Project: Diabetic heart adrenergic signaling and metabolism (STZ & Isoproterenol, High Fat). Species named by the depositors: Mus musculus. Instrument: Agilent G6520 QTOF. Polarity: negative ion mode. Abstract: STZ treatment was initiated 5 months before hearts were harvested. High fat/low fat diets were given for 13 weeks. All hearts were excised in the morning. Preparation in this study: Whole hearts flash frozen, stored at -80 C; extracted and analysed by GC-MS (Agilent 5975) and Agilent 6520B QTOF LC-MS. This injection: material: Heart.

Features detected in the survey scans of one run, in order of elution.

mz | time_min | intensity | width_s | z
621.342 | 26.50 | 1.3e3 | 18 | -
448.265 | 26.50 | 1.1e3 | 12 | -
402.200 | 26.50 | 9.9e2 | 9 | -
636.353 | 26.50 | 9.7e2 | 14 | -
693.348 | 26.50 | 9.4e2 | 14 | -
600.309 | 26.50 | 9.2e2 | 6 | -
516.291 | 26.50 | 8.5e2 | 6 | -
587.323 | 26.50 | 7.6e2 | 10 | -
660.356 | 26.50 | 7.4e2 | 14 | -
500.269 | 26.50 | 7.2e2 | 14 | -
726.369 | 26.50 | 7.2e2 | 4 | -
650.357 | 26.50 | 6.2e2 | 6 | -
523.285 | 26.50 | 6.2e2 | 14 | -
557.287 | 26.50 | 5.9e2 | 9 | -
515.284 | 26.52 | 1.2e3 | 22 | -
677.358 | 26.52 | 1.1e3 | 7 | -
664.345 | 26.52 | 1.0e3 | 22 | -
662.360 | 26.52 | 9.2e2 | 6 | -
653.356 | 26.52 | 8.6e2 | 16 | -
564.332 | 26.52 | 8.4e2 | 14 | -
639.322 | 26.52 | 8.4e2 | 9 | -
666.333 | 26.52 | 7.8e2 | 9 | -
588.323 | 26.52 | 7.6e2 | 10 | -
622.331 | 26.52 | 7.2e2 | 11 | -
613.307 | 26.52 | 6.2e2 | 9 | -
543.288 | 26.52 | 6.2e2 | 10 | -
406.246 | 26.52 | 6.1e2 | 13 | -
733.370 | 26.52 | 5.6e2 | 7 | -
689.361 | 26.54 | 1.1e3 | 21 | -
691.369 | 26.54 | 1.1e3 | 18 | -
659.345 | 26.54 | 1.1e3 | 9 | -
260.921 | 26.54 | 1.0e3 | 26 | -
446.266 | 26.54 | 1.0e3 | 19 | -
647.355 | 26.54 | 9.7e2 | 29 | -
710.350 | 26.54 | 8.7e2 | 7 | -
627.333 | 26.54 | 7.3e2 | 12 | -
235.924 | 26.54 | 7.1e2 | 41 | -
634.349 | 26.54 | 6.7e2 | 11 | -
827.431 | 26.54 | 6.6e2 | 7 | -
604.329 | 26.54 | 6.5e2 | 9 | -
